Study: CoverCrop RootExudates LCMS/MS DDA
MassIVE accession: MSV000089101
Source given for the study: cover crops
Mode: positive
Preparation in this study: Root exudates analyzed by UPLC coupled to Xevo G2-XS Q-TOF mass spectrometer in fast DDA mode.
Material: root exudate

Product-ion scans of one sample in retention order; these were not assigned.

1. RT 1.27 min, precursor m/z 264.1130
200.1288 100
161.0728 19
135.0666 16
99.0888 16
86.1008 14
184.0803 14
131.0558 13
98.0981 13
186.0812 12
86.0950 12
201.1267 11
136.0681 11
119.0177 10
122.0959 9
127.0484 9
149.1245 9
229.1265 9
228.1234 9
173.0043 9
138.0922 8
129.0735 7
228.1366 7

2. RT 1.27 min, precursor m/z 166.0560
103.0544 100
120.0809 84
77.0400 15
93.0701 8
91.0547 7
121.0849 6
104.0570 4
79.0544 2

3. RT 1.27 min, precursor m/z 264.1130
200.1286 100
86.0946 39
228.1250 38
86.1020 35
128.1063 34
161.0724 28
131.0577 28
132.0888 26
182.1275 25
122.1029 23
145.0707 22
84.0443 22
84.0804 21
108.0831 19
173.0678 18
132.0581 17
101.0222 17
136.0666 17
162.0613 16
162.0851 16
136.0577 15
246.1587 15

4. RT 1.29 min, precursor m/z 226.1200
125.0707 100
149.0251 52
209.1301 43
162.0543 37
154.0756 27
84.0432 15
145.0306 15
121.0285 15
134.0588 14
106.0757 9
180.0471 9
117.0512 7
107.0475 7
144.0455 7
150.0886 7
84.0811 6
70.0658 6
106.0670 6
155.0833 6
168.0546 6
118.0708 6
146.0220 6

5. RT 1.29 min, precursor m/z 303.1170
110.0715 100
110.0801 18
244.1164 14
130.0699 12
212.1198 11
72.0853 11
140.0771 10
186.1012 9
261.0742 8
111.1005 8
136.0746 8
220.9552 8
142.1315 7
245.0870 6
258.1174 6
148.0766 6
181.8721 6
183.1116 6
113.9444 5
166.0983 5
257.0635 5
100.1134 5

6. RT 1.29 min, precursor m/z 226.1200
149.0234 100
125.0726 100
162.0539 83
209.1296 71
181.1371 33
116.0701 33
70.0663 29
145.0287 23
154.0728 23
144.0421 22
125.0812 20
136.1136 19
116.0764 18
84.0843 16
120.0480 15
114.0551 15
164.0628 15
84.0415 14
210.1400 13
134.0618 13
116.0451 12
147.0363 11

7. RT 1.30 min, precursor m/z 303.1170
110.0705 100
110.0787 24
70.0700 23
110.0645 22
70.0643 17
130.0680 14
81.0503 14
111.0445 13
258.1346 13
86.0966 13
83.0634 12
175.1167 12
82.0667 11
221.9487 11
212.1187 11
216.9859 10
84.0730 10
151.0837 10
259.1579 10
85.0377 9
171.0479 9
98.0669 8

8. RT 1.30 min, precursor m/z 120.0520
77.0387 100
103.0543 76
91.0537 35
91.0602 16
102.0477 7
78.0440 5
104.0578 4
118.0711 3
93.0604 2
118.0645 2

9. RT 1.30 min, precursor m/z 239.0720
136.0773 100
119.0517 65
165.0589 23
123.0432 20
91.0534 19
147.0442 14
123.0543 10
84.0827 9
137.0755 8
95.0560 7
120.0524 6
158.0684 6
91.0480 5
141.0707 4
152.0198 4
81.0700 4
177.1081 4
146.0664 3
71.0122 3
135.0506 3
99.0093 3
221.0600 3

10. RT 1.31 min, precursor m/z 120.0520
77.0391 100
103.0545 67
91.0551 45
118.0663 5
102.0519 5
104.0557 4
78.0468 3
102.0432 2

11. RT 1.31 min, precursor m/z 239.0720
136.0797 100
136.0723 37
123.0412 32
165.0560 27
123.0498 26
119.0557 25
119.0476 18
91.0554 17
147.0468 16
137.0814 10
95.0505 10
103.0617 8
121.0709 8
109.0698 8
147.0412 8
91.0482 7
122.0924 7
111.0409 7
124.0500 6
152.1133 5
103.0521 5
124.0379 5

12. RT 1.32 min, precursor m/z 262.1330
244.1551 100
144.0655 19
97.0343 16
97.0263 14
162.0861 9
245.1618 8
127.0383 7
126.0524 7
162.0758 7
96.0447 6
127.0464 6
112.1136 6
145.0502 5
226.1378 4
226.1521 4
178.0262 4
115.0435 3
130.0484 3
69.0347 3
87.1033 3
99.0442 2
145.0705 2

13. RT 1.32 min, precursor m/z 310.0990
120.0814 100
132.0792 77
198.0953 26
130.0637 26
133.0740 22
179.0679 21
112.0374 20
264.1251 20
131.0517 18
251.0869 17
246.1296 14
144.0813 12
175.0399 12
176.1210 12
178.0989 12
187.0699 12
105.0702 11
119.0485 11
132.0897 11
115.0545 10
69.0300 10
161.0652 10

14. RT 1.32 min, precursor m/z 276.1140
230.1393 100
212.1285 48
112.0406 28
86.0992 26
98.0966 25
161.0706 18
97.0333 13
258.1343 12
128.1074 11
116.1080 11
143.0583 11
97.0265 10
231.1387 10
86.0935 9
164.1050 9
87.0309 9
127.0389 9
88.0398 7
144.0710 7
98.1046 7
85.0288 7
213.1314 7

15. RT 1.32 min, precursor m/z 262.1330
244.1557 100
245.1564 16
226.1444 12
97.0284 11
144.0645 11
96.0457 9
127.0392 8
112.1111 8
115.0383 7
162.0769 7
245.1655 5
112.1059 4
98.0614 3
112.1195 3
126.0530 3
84.0434 3
115.0476 2
182.0647 2
96.0539 2
83.0880 2
126.0615 2
173.0788 2

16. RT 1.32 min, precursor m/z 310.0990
120.0816 100
132.0805 72
115.0567 43
264.1228 39
144.0820 37
251.0901 33
117.0562 28
91.0607 27
149.0690 21
161.0725 21
179.0733 21
174.0967 20
97.0281 20
86.0126 19
136.0765 18
91.0545 18
132.0875 17
210.0881 17
159.0224 16
251.1091 15
99.0384 15
69.0338 14

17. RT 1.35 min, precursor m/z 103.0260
77.0371 100
77.0431 55
50.0191 9
78.0433 7
51.0281 6
51.0223 4
63.0253 4
88.0122 3

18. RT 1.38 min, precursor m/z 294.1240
230.1388 100
212.1284 33
258.1347 28
86.0972 14
210.1126 9
88.0403 8
143.0600 7
127.0416 6
87.0343 6
128.1078 6
98.0978 6
97.0289 5
168.1012 5
186.0553 5
112.0436 5
132.1070 4
144.1010 4
164.1123 4
164.1047 3
112.0358 3
116.1117 3
132.0997 3

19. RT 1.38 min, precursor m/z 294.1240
230.1395 100
212.1312 46
258.1343 19
86.0981 18
210.1137 17
161.0701 16
128.1080 13
143.0590 12
88.0387 12
112.0386 9
258.1443 7
132.1029 7
97.0269 7
231.1423 7
98.0983 7
164.1070 6
87.0340 6
112.0454 6
127.0375 5
174.0531 3
114.0559 3
259.1377 3

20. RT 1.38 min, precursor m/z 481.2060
319.1763 100
146.0600 44
274.1524 17
130.0879 15
231.0492 14
131.0969 12
181.0674 11
308.1245 11
129.0988 10
436.2061 10
130.0797 9
263.9838 9
319.1513 7
184.0599 7
226.0970 7
320.1717 7
320.1828 7
290.1054 7
289.0393 6
290.9645 5
343.1892 5
400.1808 5

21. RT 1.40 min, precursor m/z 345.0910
183.0678 100
123.0452 45
130.0521 24
171.1472 22
168.0523 14
123.0507 14
154.1026 13
186.0857 11
84.0506 11
140.0491 10
214.1547 10
136.0774 9
231.0578 9
72.0807 8
109.0716 8
140.0681 8
116.0720 8
182.0754 8
85.0293 8
122.0333 8
124.0447 8
299.1184 7

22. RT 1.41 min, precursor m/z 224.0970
162.0924 100
180.1033 53
134.0972 25
163.1018 13
135.1017 12
134.1057 12
181.1066 9
180.1131 9
123.0496 9
180.0939 7
77.0442 6
135.0335 6
166.0643 6
179.1230 5
122.0969 5
132.0215 4
95.0638 4
135.0402 4
126.0412 3
79.0595 3
194.0850 3
126.9503 3

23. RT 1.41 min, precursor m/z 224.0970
162.0878 100
134.0966 79
180.1112 37
162.0968 33
163.0986 32
180.0966 28
122.0981 13
135.1120 12
94.0756 12
136.1218 12
106.0692 10
123.0480 10
181.1062 8
121.0291 8
135.0343 7
110.0971 7
117.0756 7
123.0905 7
129.1121 7
135.1000 7
181.0516 7
110.0816 6

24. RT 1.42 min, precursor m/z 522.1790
340.1454 100
340.1318 27
119.0143 25
281.0637 18
203.0382 17
281.0739 17
341.1474 16
119.0209 16
161.0232 13
161.0317 12
183.0743 11
263.0716 11
117.0057 10
217.0952 10
360.1876 10
127.0427 10
341.1335 10
110.9929 9
183.0190 9
418.0200 8
127.0347 8
155.0692 8

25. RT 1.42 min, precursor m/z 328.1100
132.0811 100
264.1236 95
292.1163 51
120.0767 48
120.0844 41
246.1188 30
130.0657 20
162.0922 19
166.0865 18
310.1406 17
204.0600 17
244.0976 16
161.0638 16
146.1008 15
244.0887 14
169.0770 13
87.0357 12
112.0357 12
121.0841 12
246.1078 12
163.0990 11
230.1141 11

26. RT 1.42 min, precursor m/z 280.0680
202.0515 100
201.0481 40
232.1087 13
206.0804 9
134.0979 9
145.0610 8
201.0611 8
119.0471 7
204.1065 7
190.0877 7
136.0809 6
190.0622 6
175.0926 5
170.1302 4
140.1178 4
134.0266 4
148.1070 4
162.0967 4
152.1074 4
176.0216 4
264.0894 4
239.9979 4

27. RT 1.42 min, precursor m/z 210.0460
146.0585 100
146.0655 63
117.0585 19
120.0783 18
146.1042 14
118.0681 13
118.0608 11
164.0738 10
117.0523 9
90.0485 9
164.0646 9
147.0626 7
128.0470 7
108.0526 7
165.0770 6
91.0548 6
192.0642 6
92.0645 6
91.0608 5
77.0397 4
89.0435 4
92.0576 4

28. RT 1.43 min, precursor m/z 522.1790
340.1425 100
281.0739 39
119.0202 37
161.0260 21
341.1499 20
183.0729 15
100.1199 15
116.9992 14
119.0117 12
145.0545 9
128.0376 9
183.0631 8
245.0603 8
281.0589 7
358.0363 7
178.0586 7
117.0035 6
231.0763 6
282.0770 6
178.0944 6
245.0491 6
127.0367 6

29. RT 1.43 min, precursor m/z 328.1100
120.0800 100
132.0810 83
244.0970 34
228.1079 34
97.0291 33
292.1175 32
264.1389 30
246.1187 28
103.0530 27
166.0868 25
199.0953 21
144.0721 19
265.1268 19
178.0887 18
184.0762 18
265.0569 16
111.0450 16
310.1331 15
162.0964 15
154.0872 15
129.1097 14
130.0690 14

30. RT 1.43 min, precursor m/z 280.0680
202.0485 100
201.0480 89
206.0892 32
190.0907 18
120.0822 16
72.0854 14
120.0745 14
172.0486 13
129.1109 13
136.0798 13
162.0940 13
136.0703 12
203.0515 12
118.0865 12
192.0404 12
139.0034 11
149.1262 11
67.0622 10
197.0831 9
150.9670 9
151.0385 9
186.1153 8

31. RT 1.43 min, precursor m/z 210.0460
146.0582 100
146.0677 65
103.0534 33
119.0697 20
118.0488 18
92.0581 17
118.0593 14
91.0507 14
117.0579 14
128.0505 13
164.0764 12
156.0721 10
147.0777 9
91.0587 8
149.0830 8
81.0734 7
117.0499 6
59.0482 6
116.0550 6
116.0475 6
149.0624 6
119.0787 6

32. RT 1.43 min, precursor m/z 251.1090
122.0978 100
130.0516 48
149.0238 32
102.0524 23
102.0619 19
85.0278 15
119.0501 13
175.0426 10
79.0629 8
84.0428 8
158.1075 8
84.0476 7
147.0453 7
164.0904 6
193.0479 5
95.0156 5
122.0767 5
147.0846 5
164.0802 5
206.0912 4
131.0482 4
162.1063 4

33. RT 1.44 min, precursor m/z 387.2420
175.1167 100
257.1627 78
185.1651 55
175.1231 51
100.1151 40
142.1033 30
116.0708 24
83.0914 23
142.0932 22
70.0660 22
273.1440 21
274.1811 18
214.1609 17
187.1074 17
115.0962 16
112.0766 16
224.1818 16
289.1394 15
108.9988 15
239.1378 15
213.1810 14
114.0562 14

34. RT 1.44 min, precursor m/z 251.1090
122.0975 100
130.0492 43
149.0247 39
84.0522 16
85.0303 16
129.0337 14
102.0521 12
193.0465 12
192.1070 11
85.0250 9
174.0776 8
136.0723 8
193.0550 8
148.1208 7
123.1059 7
127.0612 7
145.0756 6
81.0413 5
175.0446 5
207.1058 5
147.0369 5
234.1167 5

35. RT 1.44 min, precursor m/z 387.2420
175.1209 100
185.1668 35
100.1108 28
112.0903 14
142.0993 14
158.0924 10
157.1104 10
172.0376 10
258.1638 9
155.0682 8
257.1599 8
274.1789 8
84.0772 7
358.1646 7
208.1193 7
72.0801 7
254.1536 7
274.1883 6
213.1246 5
112.0559 5
194.1264 5
246.9617 5

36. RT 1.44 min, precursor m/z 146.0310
117.0561 100
91.0558 92
118.0689 58
117.0661 19
118.0594 18
118.0773 15
131.0772 11
90.0452 11
116.0480 10
101.0395 10
128.0537 6
129.0398 5
129.0584 5

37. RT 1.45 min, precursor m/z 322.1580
70.0659 100
175.1176 83
112.0876 66
120.0801 37
175.1244 34
158.0962 33
130.0981 24
116.0760 21
115.0885 20
110.0720 20
263.1354 17
200.1039 17
305.1584 16
262.1559 16
209.0186 15
242.1275 15
246.1161 14
97.0800 12
112.0963 11
262.1658 11
158.0882 10
157.1080 10

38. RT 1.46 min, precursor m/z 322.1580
175.1195 100
112.0865 41
70.0651 34
262.1596 31
116.0709 20
158.0919 20
305.1610 19
120.0833 18
246.1182 16
120.0776 15
70.0693 13
130.0682 11
263.1486 11
158.1098 9
130.0966 9
288.1360 8
116.0766 8
304.1790 7
242.1253 7
138.1012 6
140.0807 5
231.1343 5

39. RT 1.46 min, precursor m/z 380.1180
156.0766 100
110.0693 60
225.0821 49
183.0620 27
110.0766 27
123.0451 25
129.1027 17
155.0745 17
156.0867 17
129.0445 16
158.0624 15
260.0819 13
158.0551 11
242.0696 11
219.0246 11
215.0679 10
112.0349 10
230.0629 9
267.0893 9
276.0786 9
162.0760 7
219.1500 7

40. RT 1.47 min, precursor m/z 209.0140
146.0600 100
149.0246 38
118.0655 34
145.0365 28
91.0532 17
117.0585 13
149.0153 10
119.0724 10
116.0474 10
91.0477 9
128.0635 9
103.0558 9
164.0695 9
111.0460 8
120.0772 8
121.0274 8
91.0593 7
93.0347 7
90.0547 5
151.0671 4
119.0489 4
55.0555 4

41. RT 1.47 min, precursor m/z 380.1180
110.0712 100
156.0755 72
183.0681 47
156.0854 43
158.0571 24
183.0620 22
155.0745 20
179.0970 20
158.0657 17
297.1476 13
189.1042 11
225.0827 10
111.0793 9
157.0810 9
123.0475 9
184.0665 8
181.0872 7
279.1383 7
226.0883 6
70.0708 6
86.0967 6
100.1125 6

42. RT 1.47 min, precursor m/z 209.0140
146.0612 100
149.0248 41
118.0665 24
121.0284 16
91.0568 14
117.0554 13
65.0429 11
117.0663 8
145.0232 7
80.0259 6
192.0738 6
128.0499 5
175.0972 5
121.0387 5
126.1304 5
103.0489 5
89.0373 4
116.0492 4
120.0242 4
120.0770 3
164.1127 3
119.0859 3

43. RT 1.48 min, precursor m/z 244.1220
144.0677 100
97.0298 76
115.0378 38
96.0441 38
127.0376 37
112.1150 27
129.1109 27
84.0801 21
73.0351 18
226.1436 17
115.0433 16
82.0632 15
83.0872 14
129.0724 14
134.0603 12
85.0278 12
86.0968 12
98.0983 12
56.0447 12
100.1204 10
145.0761 10
128.0304 8

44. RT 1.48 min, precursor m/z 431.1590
251.0918 100
286.0764 29
251.1081 19
132.0194 18
182.0836 14
395.1967 11
415.2284 9
129.1031 9
236.1048 8
287.0819 8
326.1390 8
252.0988 7
210.1166 6
254.1261 6
199.0436 6
344.1606 5
218.0983 5
287.1016 5
199.0525 4
286.0973 4
313.0207 4
148.0084 4

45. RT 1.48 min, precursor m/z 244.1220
97.0311 100
127.0401 35
84.0501 35
144.0664 35
115.0414 32
96.0451 23
162.0745 19
127.0345 16
106.0298 14
69.0316 13
72.0438 11
115.0360 11
146.0928 10
139.0499 10
112.1122 9
84.0423 9
69.0746 9
84.9595 9
162.0668 9
83.0933 9
158.0737 8
137.1059 8

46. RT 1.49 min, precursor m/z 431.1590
251.0916 100
286.0762 44
251.1012 40
286.0899 17
132.0131 13
347.1806 10
241.0946 10
264.0966 8
227.0909 8
395.0974 7
254.1218 7
167.0638 6
252.0934 6
123.0502 6
176.0209 6
377.1918 6
171.1524 6
395.1905 6
396.1442 6
193.0746 6
216.0853 6
304.0222 6

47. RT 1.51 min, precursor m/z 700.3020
342.1940 100
100.1128 33
521.2537 28
422.1450 12
343.1980 11
522.2614 3
146.0703 3
422.1683 2
423.1452 2

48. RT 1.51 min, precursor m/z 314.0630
136.0613 100
97.0294 29
112.0779 17
140.0798 10
164.0609 8
143.0154 8
70.0670 8
162.0781 7
97.0379 7
140.0690 6
188.0576 5
100.1162 5
70.0639 4
119.0385 4
175.1227 4
164.0526 3
113.0818 3
112.0703 3
207.0867 3
296.1609 3
167.1205 3
185.9948 3

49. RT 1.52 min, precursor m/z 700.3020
342.1913 100
100.1129 36
100.1172 13
521.2717 12
522.2661 12
521.2432 11
100.1061 9
343.1931 8
422.1477 7
522.2542 5
343.2138 4
372.9727 2
371.0563 2
512.6065 2
656.0140 2
101.1178 2

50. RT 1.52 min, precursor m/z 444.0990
252.9996 100
265.0693 33
100.1125 26
185.1655 15
350.9959 11
265.0598 10
351.0088 8
150.9704 8
209.0118 7
409.0417 6
176.1240 6
259.0541 6
200.9853 6
152.0520 5
361.1462 5
244.2524 5
119.0891 5
296.1157 5
116.0636 5
384.0943 5
183.1214 4
210.0488 4

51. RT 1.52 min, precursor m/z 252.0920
120.0811 100
149.0248 81
103.0540 23
193.0596 21
193.0510 20
136.0314 18
122.1010 15
193.0408 11
130.0544 10
121.0798 9
207.1515 9
110.0749 9
92.0666 8
140.0898 8
235.1432 7
81.0656 7
130.1034 7
194.0521 6
86.0122 5
95.0113 5
216.0983 5
118.0876 5

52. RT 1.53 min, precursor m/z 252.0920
149.0276 100
120.0829 82
193.0528 45
85.0365 25
150.0375 20
103.0556 16
119.0210 13
179.0635 13
150.0244 11
150.0329 11
193.0711 11
164.1541 9
206.1132 9
84.0861 7
166.0733 7
162.0521 6
207.1024 6
112.0104 6
119.0504 6
136.0746 6
107.0223 5
136.9323 5

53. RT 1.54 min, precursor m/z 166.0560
103.0546 100
120.0803 93
91.0546 11
93.0711 10
77.0389 10
121.0849 8
104.0557 5
79.0533 3
118.0688 3
104.0627 3
84.9601 2
102.0462 2
121.0910 2

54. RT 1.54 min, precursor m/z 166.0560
103.0550 100
120.0808 87
77.0376 12
91.0552 11
93.0702 7
104.0573 6
118.0697 3
121.0807 3
121.0877 3
79.0564 3
84.9589 3
93.0752 2

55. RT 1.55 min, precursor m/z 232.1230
214.1462 100
132.0685 50
130.0337 28
130.0271 26
85.0300 23
72.0495 20
114.0526 19
186.0540 17
114.0642 16
143.0336 15
84.0476 11
112.1127 8
174.1330 8
96.9773 7
119.0236 7
83.0838 6
118.0650 6
160.0794 6
101.0178 6
124.1161 6
146.0601 6
55.0558 6

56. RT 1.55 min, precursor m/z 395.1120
215.0834 100
234.1333 39
233.0903 35
234.1198 30
311.1655 21
100.1174 20
266.1393 17
213.0052 15
100.1129 13
101.1211 11
265.0209 10
184.0712 10
217.1121 9
146.0582 9
231.0232 8
279.0537 7
332.1618 7
249.0148 7
164.1099 6
265.0667 6
128.9926 6
152.0043 6

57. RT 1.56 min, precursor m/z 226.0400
162.0551 100
149.0248 87
134.0597 17
144.0435 14
116.0495 11
145.0286 9
121.0288 9
120.0456 8
107.0504 8
163.0408 8
106.0665 7
163.0569 7
191.0354 6
91.0558 5
180.0732 4
135.0458 4
117.0377 3
173.0208 3
150.0287 3
134.0691 3
119.0520 2
93.0348 2

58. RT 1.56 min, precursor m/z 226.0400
162.0556 100
149.0245 81
134.0622 18
144.0459 15
116.0506 11
191.0340 9
106.0657 7
121.0273 7
145.0308 6
107.0477 5
163.0576 4
107.0546 4
119.0501 4
180.0646 3
135.0493 3
91.0545 3
117.0315 3
120.0450 3
147.0451 2

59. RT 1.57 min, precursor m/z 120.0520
77.0386 100
103.0545 81
91.0549 38
102.0468 8
118.0635 4
78.0435 2
104.0655 2
65.0402 2

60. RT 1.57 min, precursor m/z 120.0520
77.0389 100
103.0544 80
91.0547 43
78.0432 6
118.0640 6
102.0463 6
104.0569 4
104.0639 3
92.0561 3
118.0715 2
65.0398 2
93.0646 2
